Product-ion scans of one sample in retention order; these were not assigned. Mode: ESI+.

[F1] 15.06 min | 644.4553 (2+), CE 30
above 25% of base peak	89.060; 115.075; 117.091; 133.086; 175.133; 233.174; 644.460
5-25%	97.065; 97.422; 99.080; 101.060; 101.096; 103.039; 108.085; 110.036; 131.070; 137.107; 149.024; 157.122; 159.137; 177.112; 193.049; 203.128; 206.057; 221.138; 237.074; 239.148; 255.684; 281.101; 284.706; 291.217; 297.192; 836.593; 894.626; 952.668; 1010.721

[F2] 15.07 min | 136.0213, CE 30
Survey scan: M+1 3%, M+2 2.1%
above 25% of base peak	70.753; 74.207; 112.656; 113.105; 120.172; 136.021

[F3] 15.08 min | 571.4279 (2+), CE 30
above 25% of base peak	87.044; 115.075; 117.091; 175.133
5-25%	89.060; 97.064; 97.426; 99.080; 101.060; 101.096; 103.075; 133.086; 157.122; 233.175; 282.279; 291.215; 407.299; 562.914; 834.610; 892.648
below 5%	83.085; 85.101; 102.063; 108.086; 118.094; 125.742; 131.070; 160.332; 204.153; 262.196; 349.258; 419.672; 718.527; 769.952; 776.570; 950.688

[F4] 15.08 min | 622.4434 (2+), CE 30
above 25% of base peak	87.044; 117.091
5-25%	89.060; 97.421; 97.428; 99.080; 101.060; 115.075; 133.086; 175.133; 193.050; 233.174
below 5%	97.065; 101.096; 102.040; 110.036; 131.070; 136.542; 145.086; 157.122; 177.112; 195.122; 200.379; 203.127; 204.800; 221.138; 237.074; 253.163; 262.195; 291.216; 311.208; 344.316; 597.344; 850.602; 908.652; 966.685

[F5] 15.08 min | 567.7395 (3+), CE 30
above 25% of base peak	117.091; 133.086; 175.133; 177.112; 233.175; 265.271; 547.332; 854.563
5-25%	118.914; 136.220; 137.107; 155.217; 157.122; 159.137; 164.388; 191.127; 202.716; 207.804; 264.270; 291.215; 331.718; 335.058; 428.778; 549.542; 564.355; 680.441; 738.482; 739.496; 752.308; 1000.604; 1012.235

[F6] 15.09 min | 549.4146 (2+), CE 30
above 25% of base peak	87.044; 101.060; 115.075; 117.091; 175.133; 233.174
5-25%	97.065; 99.080; 101.096; 157.122; 176.136; 262.194; 264.267; 291.217; 349.257; 407.298; 465.338
below 5%	88.812; 118.094; 127.952; 135.102; 204.153; 241.689; 250.328; 251.187; 251.357; 270.709; 352.420; 367.271; 532.390; 732.543; 735.161; 769.883; 848.625; 849.629; 982.713

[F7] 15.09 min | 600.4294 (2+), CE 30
above 25% of base peak	87.044; 117.091
5-25%	89.060; 99.080; 101.059; 115.075; 133.086; 175.133; 233.174; 283.263; 344.315
below 5%	88.047; 97.065; 97.423; 101.096; 110.036; 151.096; 157.122; 166.389; 193.049; 203.127; 206.056; 261.168; 267.180; 279.179; 291.216; 620.141; 806.575; 864.624; 922.660

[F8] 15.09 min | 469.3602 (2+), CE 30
above 25% of base peak	73.065; 87.044; 89.060; 97.422; 115.075; 117.091; 131.106; 175.132
5-25%	71.086; 79.639; 97.064; 97.429; 99.080; 101.096; 106.857; 108.085; 133.085; 157.122; 189.147; 213.003; 215.165; 233.174; 239.933; 240.181; 247.188; 273.897; 681.005; 769.773

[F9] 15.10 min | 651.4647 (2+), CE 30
above 25% of base peak	115.075; 117.091; 133.086; 175.133; 233.175
5-25%	97.064; 97.423; 99.081; 101.060; 101.096; 103.039; 108.086; 110.036; 116.079; 131.070; 147.066; 157.122; 159.139; 176.136; 177.112; 193.049; 206.057; 237.075; 262.196; 281.102; 291.216; 349.260; 407.299; 651.465; 820.552; 878.611
below 5%	108.156; 133.077; 204.154; 241.688; 994.677

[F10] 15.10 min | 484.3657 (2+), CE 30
above 25% of base peak	71.086; 85.101; 89.060; 133.086
5-25%	68.235; 68.239; 73.029; 87.044; 97.421; 97.428; 99.117; 101.060; 117.090; 141.164; 154.939; 175.096; 177.111; 561.346; 578.373; 619.396; 636.419; 694.453
below 5%	69.070; 99.080; 122.769; 234.291; 244.798; 285.018; 310.080; 429.757

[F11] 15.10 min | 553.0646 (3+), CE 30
above 25% of base peak	115.075; 117.091; 133.086; 175.133; 177.112; 233.174; 503.306; 752.500
5-25%	131.070; 147.662; 154.604; 157.122; 159.137; 176.136; 283.262; 283.595; 291.216; 298.825; 561.347; 636.414; 637.426; 694.446; 773.775; 810.538; 1426.531; 1543.808

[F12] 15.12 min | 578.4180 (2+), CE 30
above 25% of base peak	87.044
5-25%	89.060; 99.081; 101.060; 115.075; 117.091; 133.086; 175.133; 203.127; 233.174; 300.289
below 5%	81.070; 88.047; 97.065; 101.096; 131.070; 147.102; 157.122; 159.137; 221.138; 261.169; 762.557; 820.596

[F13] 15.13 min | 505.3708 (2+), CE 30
above 25% of base peak	87.044; 115.075; 117.091; 175.133
5-25%	73.065; 75.975; 85.101; 89.059; 97.421; 97.426; 99.080; 101.060; 101.096; 108.086; 116.471; 233.175; 262.195; 274.448; 291.217; 407.643; 500.374; 896.696

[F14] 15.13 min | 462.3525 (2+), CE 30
above 25% of base peak	68.257; 71.086; 85.101; 89.060; 133.086
5-25%	69.070; 73.029; 87.044; 97.101; 97.424; 99.117; 101.060; 117.091; 131.070; 141.164; 177.112; 199.205; 491.752; 517.324; 534.351; 575.364; 592.385; 650.431; 703.675
below 5%	177.789

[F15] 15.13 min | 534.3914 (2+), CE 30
above 25% of base peak	101.060
5-25%	87.044; 115.075; 117.091; 175.133; 233.174
below 5%	89.060; 99.080; 102.063; 157.121; 159.101; 256.263; 333.192; 468.384; 564.535; 728.093; 740.751; 769.870; 830.010

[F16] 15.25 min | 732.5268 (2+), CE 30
above 25% of base peak	115.075; 117.091; 133.086; 175.133
5-25%	101.059; 101.096; 110.036; 118.094; 149.023; 157.122; 177.112; 193.049; 206.057; 233.175; 237.075; 281.101; 291.215; 327.202; 724.011; 808.548; 924.629; 982.691; 1040.710; 1098.764; 1099.757
below 5%	130.069; 151.569; 152.189; 164.083; 184.044; 238.893; 349.256; 368.479; 430.884; 750.520; 1214.848

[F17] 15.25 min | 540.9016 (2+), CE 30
above 25% of base peak	87.044; 115.075; 117.091; 175.133; 233.174
5-25%	85.101; 89.060; 97.065; 99.080; 101.096; 108.085; 118.094; 133.086; 137.106; 157.123; 166.127; 204.154; 251.184; 262.195; 291.216; 349.257
below 5%	81.070; 97.426; 116.079; 159.139; 173.118; 256.262; 309.228; 311.294; 327.201; 367.266; 407.299; 425.310; 523.417; 770.582; 790.576

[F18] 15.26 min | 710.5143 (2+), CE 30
above 25% of base peak	115.075; 117.091; 133.086; 175.133; 233.174
5-25%	99.080; 101.060; 101.096; 108.086; 110.036; 116.078; 149.023; 157.122; 176.136; 177.112; 184.045; 193.049; 206.057; 237.075; 281.100; 283.175; 291.216; 349.259; 701.999; 710.519; 822.573; 880.615; 938.657; 996.694; 997.694; 1054.738; 1055.749; 1170.803
below 5%	173.117; 341.217; 665.460

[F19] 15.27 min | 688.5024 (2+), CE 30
above 25% of base peak	115.075; 117.091; 133.086; 175.133; 233.175
5-25%	97.065; 99.080; 101.059; 101.096; 103.039; 110.036; 116.078; 131.070; 157.123; 171.138; 177.112; 193.049; 206.058; 227.199; 237.074; 239.150; 281.101; 291.216; 297.191; 662.461; 1010.714; 1126.781; 1191.290
below 5%	100.356; 103.075; 149.023; 173.116; 176.136; 206.562; 231.159; 769.890

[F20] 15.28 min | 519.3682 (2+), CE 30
above 25% of base peak	87.044
5-25%	99.080; 115.075; 117.091; 157.122; 175.133; 203.127; 233.174
below 5%	97.423; 101.096; 159.138; 221.138; 255.685; 279.180; 284.705; 291.216; 313.726; 337.221; 395.263; 519.370; 702.498; 760.538

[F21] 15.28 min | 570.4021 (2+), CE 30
above 25% of base peak	87.044; 115.075; 117.091; 175.133
5-25%	89.060; 97.065; 99.080; 101.096; 108.086; 131.070; 133.086; 157.122; 221.138; 233.174; 262.195; 284.708; 291.216; 371.226
below 5%	81.070; 85.101; 93.989; 134.544; 149.797; 163.096; 183.550; 203.127; 215.163; 279.180; 290.331; 298.205; 348.159; 349.258; 493.334; 523.387; 882.667

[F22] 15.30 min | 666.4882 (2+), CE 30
above 25% of base peak	115.075; 117.091; 175.133
5-25%	97.065; 99.080; 101.060; 101.096; 110.036; 133.086; 157.122; 171.137; 176.137; 177.112; 193.050; 195.122; 218.223; 227.203; 233.175; 237.076; 241.687; 291.217; 349.258; 407.305; 417.980; 792.571; 850.612; 966.688; 990.141; 1024.726; 1041.639
below 5%	152.846; 162.499; 270.709; 309.226; 432.133; 462.613

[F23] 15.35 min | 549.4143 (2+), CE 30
above 25% of base peak	87.044; 108.085; 115.075; 117.091; 175.133; 233.175
5-25%	79.065; 97.065; 99.080; 101.096; 137.106; 157.122; 166.127; 204.154; 212.667; 241.688; 251.185; 262.195; 291.217; 309.227; 349.258; 367.269; 407.299; 425.310; 465.343; 532.388
below 5%	116.078; 118.094; 159.138; 173.117; 176.136; 262.697; 270.707; 320.237; 532.891; 540.900

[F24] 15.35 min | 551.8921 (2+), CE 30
above 25% of base peak	81.031; 85.101; 115.075; 117.091; 175.133; 186.123; 233.175; 244.165; 327.078; 383.139; 389.249; 439.204; 447.291; 495.265; 505.332; 737.497
5-25%	87.044; 109.578; 140.468; 192.803; 194.113; 198.862; 219.340; 331.209; 360.700; 795.548; 853.578; 911.622

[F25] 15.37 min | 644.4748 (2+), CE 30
above 25% of base peak	115.075; 117.091; 175.133; 233.175
5-25%	89.060; 97.064; 97.424; 99.080; 101.059; 101.096; 133.086; 157.122; 191.128; 204.154; 262.195; 291.216; 349.257; 407.299; 644.482; 690.501; 769.588; 806.573; 864.623; 922.663; 980.694
below 5%	110.036; 116.078; 133.531; 151.097; 212.668; 231.159; 234.177; 241.688; 325.222; 383.262; 1205.365

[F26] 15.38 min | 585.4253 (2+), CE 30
above 25% of base peak	87.044; 97.425; 101.060; 115.075; 117.091; 175.133; 233.174
5-25%	99.080; 131.070; 157.121; 188.428; 189.422; 199.462; 239.370; 281.009; 282.303; 291.218; 349.257; 396.673; 525.738; 776.909

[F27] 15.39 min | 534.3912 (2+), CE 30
above 25% of base peak	87.044; 117.091
5-25%	97.423; 97.428; 99.080; 101.096; 108.086; 115.075; 157.122; 175.132; 233.175; 291.216; 349.256; 395.262
below 5%	88.267; 99.087; 112.753; 136.726; 159.138; 192.547; 203.127; 204.154; 238.897; 260.496; 262.195; 402.991; 446.591; 593.428

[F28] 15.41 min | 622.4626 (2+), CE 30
above 25% of base peak	87.044; 115.075; 117.091; 175.133; 233.174
5-25%	89.060; 97.064; 97.423; 97.429; 99.080; 101.060; 101.096; 108.086; 133.086; 157.122; 174.183; 196.830; 212.667; 241.689; 262.196; 291.215; 349.260; 490.380; 622.459; 731.712; 848.026; 878.644; 1084.174
below 5%	135.367; 407.300

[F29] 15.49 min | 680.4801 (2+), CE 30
above 25% of base peak	439.202; 495.265; 551.328; 607.389; 663.452
5-25%	97.427; 103.039; 115.075; 117.091; 133.085; 175.133; 233.174; 383.142; 496.269; 552.331; 664.451
below 5%	101.059; 108.085; 127.668; 160.311; 177.472; 178.885; 184.440; 193.051; 206.057; 327.078; 333.055; 616.852; 785.560

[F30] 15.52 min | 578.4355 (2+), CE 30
above 25% of base peak	87.044; 115.075; 117.091; 175.133; 233.174
5-25%	97.065; 97.422; 99.080; 101.060; 101.096; 108.085; 116.078; 137.106; 141.155; 157.122; 159.138; 204.154; 204.656; 262.195; 291.217; 299.730; 309.228; 349.258; 407.298; 465.347; 569.922
below 5%	81.070; 118.094; 176.136; 241.687; 242.189; 408.304; 525.249; 696.063; 716.398; 906.656

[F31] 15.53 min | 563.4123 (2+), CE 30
above 25% of base peak	87.044; 115.075; 117.091; 175.133
5-25%	88.047; 97.065; 97.422; 97.428; 99.080; 101.059; 101.096; 157.122; 233.174; 262.195; 291.217; 395.263; 818.583; 876.623
below 5%	79.127; 81.070; 82.394; 84.488; 106.056; 116.078; 120.703; 134.069; 159.137; 170.591; 173.117; 235.240; 261.168; 279.182; 284.704; 349.260; 407.298; 760.539

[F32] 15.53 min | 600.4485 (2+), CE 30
above 25% of base peak	87.044; 115.075; 117.091; 175.133; 233.175
5-25%	97.064; 97.422; 97.429; 99.080; 101.060; 103.075; 104.533; 108.086; 133.086; 157.122; 199.103; 200.242; 262.195; 291.216; 349.260; 394.261; 407.299; 512.025; 725.821; 834.611; 1044.927

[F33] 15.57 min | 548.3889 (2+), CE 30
above 25% of base peak	87.044
5-25%	97.427; 99.080; 101.096; 115.075; 117.091; 157.121; 175.133; 233.175; 255.684; 279.181; 395.261; 818.578
below 5%	76.775; 81.725; 88.047; 95.862; 116.631; 150.706; 163.096; 203.128; 243.059; 261.168; 278.770; 319.212; 334.534; 525.901; 542.419; 548.387; 604.878; 769.953

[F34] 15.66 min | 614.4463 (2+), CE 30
above 25% of base peak	87.044; 97.426; 101.060; 115.075; 117.091; 131.070; 175.133; 233.175
5-25%	89.060; 94.253; 97.065; 99.080; 101.096; 101.844; 108.086; 119.085; 128.643; 133.086; 140.724; 157.123; 159.137; 215.164; 241.687; 291.216; 349.259; 440.203; 682.008

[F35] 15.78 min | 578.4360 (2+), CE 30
above 25% of base peak	87.044; 108.085; 115.075; 117.091; 175.133; 233.174
5-25%	97.064; 97.423; 99.080; 101.096; 118.094; 137.107; 157.122; 204.154; 212.667; 251.185; 262.195; 270.708; 291.217; 299.729; 309.228; 349.258; 367.267; 407.299; 465.341; 569.925
below 5%	81.070; 133.086; 159.138; 173.117; 234.178; 241.688; 425.309; 499.986; 732.562; 906.662

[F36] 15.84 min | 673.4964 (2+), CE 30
above 25% of base peak	115.075; 117.091; 133.086; 175.133; 233.175
5-25%	97.065; 97.421; 97.428; 99.080; 99.568; 101.096; 108.085; 157.123; 171.158; 204.153; 222.153; 223.741; 234.462; 241.689; 249.685; 250.317; 262.194; 270.709; 274.311; 280.270; 291.216; 299.212; 349.258; 419.762; 423.291; 465.343; 748.535; 864.604; 980.708; 1038.747; 1272.574

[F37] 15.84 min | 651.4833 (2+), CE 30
above 25% of base peak	115.075; 117.091; 175.133; 233.175
5-25%	99.080; 108.085; 120.022; 157.122; 288.097; 291.216; 340.797; 349.256; 407.298; 450.764; 996.390; 1213.532

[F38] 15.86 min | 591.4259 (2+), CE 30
above 25% of base peak	87.044; 115.075; 117.091
5-25%	81.708; 82.777; 97.065; 97.427; 99.080; 101.096; 101.581; 129.225; 142.825; 157.122; 173.117; 175.133; 216.324; 216.345; 233.175; 236.475; 240.681; 371.688; 476.050; 591.425
below 5%	86.771

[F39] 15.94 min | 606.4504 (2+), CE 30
above 25% of base peak	87.044; 115.075; 117.091; 175.132
5-25%	97.065; 97.426; 99.080; 99.238; 101.096; 108.085; 143.178; 157.122; 159.137; 166.086; 233.174; 240.681; 279.649; 298.721; 427.619; 631.614; 846.601
below 5%	85.292; 102.528

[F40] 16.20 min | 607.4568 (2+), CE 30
above 25% of base peak	87.044; 97.424; 99.080; 115.075; 117.091; 175.133; 233.175; 262.196; 291.216
5-25%	88.047; 97.064; 101.096; 106.214; 106.878; 108.086; 137.107; 157.122; 167.163; 196.346; 204.154; 241.687; 270.709; 349.259; 367.268; 407.297; 420.583; 769.828

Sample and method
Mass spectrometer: Thermo Scientific Q Exactive Plus
